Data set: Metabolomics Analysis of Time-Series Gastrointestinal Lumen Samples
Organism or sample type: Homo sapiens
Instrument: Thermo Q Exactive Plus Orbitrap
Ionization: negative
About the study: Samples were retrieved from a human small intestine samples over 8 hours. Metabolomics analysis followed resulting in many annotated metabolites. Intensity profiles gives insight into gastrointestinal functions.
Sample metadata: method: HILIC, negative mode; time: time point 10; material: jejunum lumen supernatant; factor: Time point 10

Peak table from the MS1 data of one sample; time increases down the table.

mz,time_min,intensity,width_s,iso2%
222.9904,1.66,1.3e5,4,-
64.7483,1.66,1.0e5,6,-
173.0803,1.67,6.0e5,6,-
137.0227,1.67,2.3e5,8,-
128.9919,1.67,1.4e5,2,-
219.0496,1.68,1.9e5,2,-
173.0439,1.68,1.7e5,2,-
86.0311,1.70,5.3e5,1,-
89.0227,1.70,4.5e5,4,-
140.9843,1.70,1.1e5,17,-
252.0082,1.71,5.7e5,4,-
83.0234,1.71,9.7e4,6,-
290.1022,1.71,9.6e4,3,-
145.0490,1.71,2.6e5,3,-
111.0071,1.71,1.2e5,4,-
423.0738,1.72,5.7e5,3,-
150.0541,1.72,4.7e5,3,-
429.0478,1.72,3.1e5,5,-
461.0312,1.72,2.7e5,2,-
506.0885,1.72,2.7e5,2,-
252.5102,1.72,1.6e5,4,-
548.0880,1.72,1.5e5,7,-
252.0148,1.72,1.4e5,5,-
186.0756,1.72,1.4e5,7,-
382.0198,1.72,1.0e5,6,-
309.9684,1.72,1.0e5,2,-
79.9558,1.72,1.0e5,2,-
247.9172,1.72,8.9e4,7,-
483.0128,1.73,9.4e4,3,-
297.1440,1.73,8.4e4,12,-
129.0426,1.73,1.6e5,2,-
129.0284,1.73,1.4e5,1,-
89.0227,1.74,4.5e5,5,-
258.0066,1.74,3.3e5,4,-
447.0583,1.74,1.7e5,4,-
171.0283,1.75,1.9e5,7,-
116.0053,1.76,5.8e5,3,-
124.9898,1.76,1.1e5,4,-
272.0224,1.76,2.0e5,4,-
186.1120,1.76,1.8e5,4,-
269.0656,1.76,1.2e5,4,-
281.0267,1.77,2.8e5,3,-
65.0129,1.77,2.6e5,10,-
222.9904,1.78,1.0e5,3,-
228.9433,1.78,2.7e5,8,-
111.0071,1.78,1.3e5,6,-
267.0108,1.78,1.0e5,4,-
479.0070,1.79,9.8e4,4,-
457.0252,1.79,2.4e5,3,-
465.1019,1.79,2.2e5,4,-
506.0413,1.79,1.2e5,7,-
184.0600,1.79,9.8e4,3,-
409.0580,1.79,8.7e4,4,-
502.0829,1.80,1.8e5,4,-
534.0725,1.80,1.1e5,6,-
520.0568,1.80,1.1e5,7,-
214.9275,1.80,1.0e5,8,-
229.0059,1.80,9.4e4,4,-
117.0062,1.81,1.3e5,8,-
257.0767,1.81,2.5e5,2,-
103.0383,1.81,2.1e5,1,-
317.0863,1.81,1.0e5,3,-
266.0167,1.82,4.0e5,8,-
287.5235,1.82,2.5e5,6,-
451.0864,1.82,1.5e5,4,-
115.0253,1.82,1.1e5,3,-
103.0384,1.83,3.0e5,2,-
234.0759,1.83,8.4e4,7,-
159.0646,1.83,6.0e5,4,-
266.5184,1.83,1.1e5,6,-
140.9844,1.84,9.2e4,11,-
165.0177,1.85,5.4e5,7,-
65.0129,1.85,2.3e5,7,-
211.0823,1.85,2.1e5,13,-
274.0922,1.85,1.4e5,3,-
121.0278,1.86,1.7e5,8,-
115.9190,1.87,6.7e5,2,-
89.0228,1.87,4.1e5,4,-
199.0709,1.87,1.4e5,6,-
181.0491,1.87,5.9e5,8,-
116.9268,1.87,2.6e5,5,-
169.0490,1.87,1.1e5,5,-
293.0656,1.88,3.4e5,6,-
137.0339,1.89,4.5e5,5,5
269.0656,1.89,2.6e5,3,-
413.1623,1.89,1.7e5,6,-
220.0601,1.90,3.8e5,12,-
315.0710,1.90,1.8e5,3,-
172.0963,1.90,1.5e5,11,-
201.0390,1.90,1.4e5,4,-
239.0543,1.90,1.0e5,18,-
89.0228,1.91,5.9e5,4,-
259.0088,1.91,2.0e5,10,-
205.0492,1.91,9.4e4,8,-
202.9639,1.92,1.0e5,3,-
447.0585,1.93,6.1e5,8,-
193.0490,1.93,2.2e5,9,-
170.0443,1.93,9.9e4,4,-
171.0258,1.93,9.6e4,3,-
275.0110,1.95,9.7e4,8,-
448.0619,1.96,1.2e5,8,-
207.0649,1.96,8.5e4,14,-
185.0440,1.96,5.5e5,11,-
190.0494,1.96,1.4e5,6,-
275.0021,1.96,2.6e5,8,-
65.0129,1.99,3.2e5,4,-
116.9268,1.99,3.1e5,8,-
171.8300,1.99,1.1e5,21,-
169.8324,1.99,2.1e5,20,-
161.0439,1.99,1.5e5,12,-
113.0227,1.99,1.3e5,8,-
101.9321,2.00,2.7e5,11,-
207.0285,2.00,1.8e5,4,-
269.0656,2.00,1.8e5,5,-
160.9339,2.00,1.0e5,21,-
111.0435,2.00,1.0e5,9,-
251.0548,2.00,1.0e5,5,-
144.9218,2.01,6.2e5,8,-
134.8933,2.01,2.2e5,2,-
199.0597,2.02,4.6e5,5,-
93.0329,2.02,1.4e5,8,-
155.0333,2.02,8.7e4,10,-
187.0597,2.02,2.4e5,7,-
185.0552,2.02,1.2e5,3,-
89.0228,2.02,5.9e5,3,-
101.9321,2.02,3.0e5,18,-
237.0756,2.04,2.5e5,15,-
134.8930,2.04,2.5e5,10,-
155.0697,2.04,2.4e5,4,-
286.0379,2.04,2.2e5,6,-
211.0597,2.04,1.5e5,12,-
272.0224,2.04,1.3e5,4,-
415.2145,2.04,1.3e5,13,-
157.0490,2.04,9.2e4,26,-
140.9844,2.04,9.1e4,3,-
195.0648,2.04,9.0e4,13,-
303.1338,2.04,9.0e4,5,-
169.0490,2.04,8.7e4,4,-
413.1988,2.04,8.7e4,10,-
116.9268,2.05,3.3e5,5,-
171.0647,2.06,4.1e5,4,-
180.0367,2.06,2.1e5,15,-
85.0278,2.06,2.4e5,10,-
247.0420,2.06,9.9e4,8,-
110.9563,2.07,1.0e5,8,-
261.1364,2.08,3.0e5,4,35
184.0600,2.08,1.3e5,5,-
245.0462,2.08,1.1e5,8,-
112.9839,2.08,4.5e5,3,-
169.0854,2.08,1.1e5,5,-
144.9218,2.09,6.3e5,2,-
561.3261,2.09,2.7e5,7,-
132.8665,2.09,2.4e5,3,-
225.0392,2.09,1.3e5,7,-
225.0253,2.10,1.2e5,21,-
144.9218,2.10,6.1e5,4,-
84.0074,2.11,1.9e5,18,-
89.0229,2.11,4.3e5,1,-
110.9741,2.11,2.9e5,7,-
116.9268,2.11,2.9e5,3,-
211.0460,2.11,8.3e4,6,-
158.0806,2.13,9.9e4,4,-
167.8351,2.14,1.8e5,20,-
245.1019,2.15,1.2e5,4,-
468.2867,2.15,9.1e4,4,22
117.0540,2.15,1.7e5,11,-
172.0963,2.16,1.9e5,5,-
251.0548,2.17,1.3e5,4,-
201.0754,2.17,1.2e5,6,-
187.0961,2.17,3.5e5,4,-
407.2786,2.17,2.4e5,6,-
258.5209,2.18,2.2e5,16,-
453.2841,2.18,1.5e5,6,-
146.9643,2.19,3.8e5,2,-
145.0489,2.20,3.3e5,2,-
515.3028,2.20,2.8e5,17,-
153.8669,2.20,1.2e5,25,-
252.0083,2.22,2.9e5,7,-
504.0339,2.22,9.8e4,5,-
442.1237,2.22,9.5e4,4,-
413.1624,2.22,8.9e4,6,-
115.9190,2.22,6.5e5,3,-
89.0229,2.23,3.7e5,2,-
503.0306,2.23,4.1e5,7,-
113.0227,2.23,3.3e5,3,-
548.0883,2.23,2.1e5,7,-
129.0176,2.24,5.9e5,7,-
240.9008,2.24,1.3e5,7,-
62.9838,2.24,1.1e5,8,-
423.0739,2.24,1.9e5,8,-
227.0548,2.24,1.5e5,8,-
159.8852,2.24,1.1e5,8,-
65.0129,2.25,2.6e5,5,-
221.8733,2.25,3.1e5,8,-
248.8924,2.25,2.2e5,6,-
275.0220,2.25,1.2e5,8,-
241.0342,2.25,1.1e5,10,-
144.9218,2.26,4.5e5,2,-
250.8906,2.26,1.1e5,6,-
186.9042,2.26,8.3e4,8,-
248.9207,2.27,3.8e5,10,-
241.8977,2.27,1.4e5,7,-
398.0712,2.28,3.6e5,9,-
161.9120,2.28,3.1e5,7,-
223.8711,2.28,2.2e5,8,-
136.8899,2.28,1.6e5,10,-
180.0650,2.28,1.2e5,8,-
146.9643,2.29,6.8e5,6,-
245.8936,2.29,2.9e5,8,-
134.8929,2.30,5.2e5,7,-
115.9190,2.30,5.1e5,2,-
63.9910,2.30,1.9e5,8,-
168.0286,2.30,1.3e5,7,-
227.9959,2.31,4.9e5,6,-
134.8930,2.31,4.6e5,3,-
197.0665,2.31,2.9e5,5,-
288.0574,2.31,1.9e5,4,-
226.0587,2.31,1.3e5,5,-
213.0391,2.31,9.1e4,7,-
89.0229,2.32,3.7e5,2,-
115.9190,2.33,5.6e5,2,-
144.0649,2.33,3.1e5,4,-
249.0063,2.33,1.0e5,12,-
131.0333,2.33,1.4e5,5,-
196.8516,2.33,9.2e4,11,-
194.8542,2.33,9.1e4,11,-
207.0497,2.35,6.3e5,5,-
132.8662,2.35,4.2e5,21,-
447.0585,2.35,3.3e5,6,-
257.0656,2.35,9.1e4,9,-
115.9190,2.35,6.7e5,1,-
393.2632,2.35,9.7e4,8,-
273.0064,2.36,2.8e5,9,-
216.9799,2.36,2.3e5,5,-
204.9798,2.37,2.7e5,14,5
134.8930,2.37,2.4e5,16,-
138.0544,2.37,9.3e4,5,-
197.8065,2.37,9.0e4,17,-
236.0400,2.38,1.0e5,5,-
144.9218,2.39,5.6e5,7,-
228.0085,2.39,4.8e5,6,-
158.0443,2.39,2.5e5,9,-
114.0544,2.39,1.8e5,7,-
413.1624,2.39,1.2e5,6,-
155.0333,2.39,1.2e5,5,-
377.0686,2.40,6.4e5,6,4
209.0209,2.40,3.3e5,4,30
116.9268,2.40,3.0e5,16,-
129.0177,2.40,2.6e5,3,-
502.0831,2.40,1.2e5,5,-
457.0252,2.40,1.1e5,5,-
479.0071,2.40,9.6e4,5,-
170.0443,2.40,8.5e4,4,-
147.0282,2.41,2.5e5,4,-
183.0648,2.41,1.4e5,7,-
228.5102,2.41,1.1e5,6,-
183.0051,2.42,1.1e5,6,-
391.2241,2.42,9.5e4,14,-
193.0339,2.42,1.6e5,6,-
99.0435,2.42,8.8e4,7,-
253.0706,2.43,2.5e5,23,-
227.0548,2.43,2.3e5,4,-
251.0548,2.43,1.2e5,14,-
135.0435,2.43,1.5e5,21,-
116.9192,2.43,1.3e5,27,-
561.3262,2.43,1.1e5,8,-
540.2619,2.43,1.0e5,8,-
211.0460,2.44,2.7e5,5,-
185.0440,2.44,2.5e5,5,-
127.0384,2.44,9.8e4,5,-
171.0105,2.46,1.1e5,6,-
116.9268,2.46,3.1e5,2,-
144.9218,2.47,5.5e5,2,-
131.0333,2.48,5.5e5,1,-
89.0228,2.48,5.4e5,3,-
187.0597,2.48,2.0e5,5,-
265.0707,2.48,1.2e5,17,-
65.0129,2.48,2.9e5,20,-
89.0228,2.50,6.4e5,8,-
144.9218,2.50,6.2e5,3,-
112.9839,2.50,3.7e5,3,-
167.8351,2.50,2.7e5,34,-
221.9015,2.50,9.4e4,18,-
132.8662,2.51,4.3e5,4,-
169.8324,2.51,3.4e5,33,-
116.9268,2.51,3.3e5,3,-
85.0278,2.51,2.5e5,5,-
97.0278,2.51,1.7e5,5,-
166.0493,2.51,1.6e5,5,-
187.0405,2.51,9.5e4,5,-
202.1070,2.52,4.0e5,7,-
266.0167,2.52,2.2e5,6,-
472.2437,2.52,1.0e5,19,-
301.0123,2.52,9.7e4,5,-
468.2868,2.52,8.6e4,6,34
171.8300,2.53,1.8e5,33,-
155.0698,2.54,8.7e4,4,-
287.0219,2.54,3.9e5,6,-
167.0334,2.54,3.2e5,6,-
108.0200,2.54,3.1e5,6,-
123.0435,2.56,1.9e5,6,-
273.0606,2.57,1.0e5,5,-
129.0540,2.58,1.3e5,21,-
239.0546,2.59,3.7e5,12,-
159.0283,2.59,9.3e4,5,-
111.0183,2.60,4.1e5,8,-
158.0806,2.60,3.7e5,6,-
84.0075,2.60,2.1e5,19,-
184.0600,2.60,1.8e5,9,-
144.9218,2.60,5.7e5,3,-
116.9268,2.60,3.2e5,5,-
232.9749,2.61,1.8e5,5,-
349.1180,2.62,5.1e5,7,-
112.9839,2.62,3.7e5,1,-
194.0525,2.62,1.1e5,15,-
253.0280,2.62,8.3e4,5,-
61.9868,2.63,4.6e5,7,-
173.0440,2.63,2.4e5,5,-
471.2404,2.64,3.1e5,20,-
217.0512,2.64,1.3e5,5,-
65.0129,2.64,3.0e5,40,-
112.9839,2.65,3.9e5,1,-
181.0491,2.65,1.8e5,10,-
258.9907,2.65,1.8e5,7,-
147.0646,2.66,1.3e5,4,-
187.0597,2.67,3.9e5,9,-
225.0392,2.67,9.5e4,5,-
144.9218,2.68,5.8e5,2,-
169.0490,2.68,1.9e5,20,-
568.2931,2.70,1.7e5,12,-
228.0501,2.70,1.6e5,5,-
144.9218,2.70,5.8e5,3,-
116.9269,2.72,2.9e5,3,-
170.0443,2.74,1.4e5,5,-
144.9218,2.75,5.5e5,1,-
112.9839,2.79,3.6e5,7,-
116.9269,2.79,2.9e5,3,-
240.1342,2.79,2.8e5,7,-
183.0648,2.79,1.6e5,5,-
490.3157,2.79,1.1e5,8,-
553.1004,2.79,9.3e4,15,-
144.9218,2.80,5.7e5,3,-
232.9749,2.80,4.0e5,6,5
202.1071,2.80,3.3e5,8,-
147.0646,2.80,5.4e5,4,-
286.1397,2.81,8.7e4,8,-
116.9268,2.82,2.9e5,2,-
144.9218,2.83,5.7e5,1,-
157.0126,2.83,2.6e5,1,-
112.9839,2.85,3.4e5,2,-
160.9339,2.85,1.2e5,32,-
157.0126,2.86,6.2e5,2,-
144.9218,2.86,5.8e5,2,-
287.0873,2.86,1.8e5,11,-
159.0647,2.87,3.6e5,6,-
241.0817,2.87,1.3e5,12,-
116.9268,2.87,3.8e5,3,-
209.0209,2.88,4.7e5,5,32
87.0435,2.88,3.7e5,2,-
277.0585,2.88,1.4e5,4,-
136.8615,2.88,1.4e5,83,-
200.0550,2.89,6.9e5,6,-
273.0606,2.89,3.3e5,6,-
134.8634,2.89,3.0e5,84,-
193.0128,2.89,9.7e4,4,-
103.0384,2.90,3.2e5,2,-
130.0492,2.90,1.9e5,1,-
197.0208,2.90,8.4e4,5,-
132.8661,2.90,4.3e5,3,-
101.9321,2.90,3.8e5,39,-
246.9906,2.90,2.8e5,7,-
207.0496,2.90,1.3e5,7,-
102.9303,2.90,1.1e5,123,-
187.0055,2.91,3.9e5,4,-
221.0442,2.91,2.7e5,8,-
69.0329,2.91,1.5e5,5,-
68.9941,2.91,8.4e4,17,-
87.0435,2.92,6.7e5,3,-
245.0920,2.92,3.5e5,7,-
165.0177,2.92,3.0e5,10,-
85.0279,2.92,2.7e5,6,-
167.0334,2.92,2.5e5,5,-
241.0706,2.92,2.3e5,7,-
186.0756,2.92,1.7e5,5,-
145.0490,2.92,1.6e5,6,-
98.9375,2.92,1.5e5,98,-
117.0540,2.92,1.4e5,5,-
201.0754,2.92,1.1e5,7,-
261.0604,2.92,1.0e5,5,-
237.5115,2.92,9.9e4,4,-
277.0705,2.92,9.8e4,8,-
279.0862,2.92,9.5e4,7,-
250.0711,2.92,8.9e4,6,-
98.9052,2.92,8.5e4,7,-
261.0770,2.92,8.3e4,5,-
257.0656,2.93,6.5e5,5,-
247.9983,2.93,2.9e5,4,-
195.0122,2.93,2.7e5,5,-
244.0035,2.93,2.5e5,5,-
173.0439,2.93,2.5e5,6,-
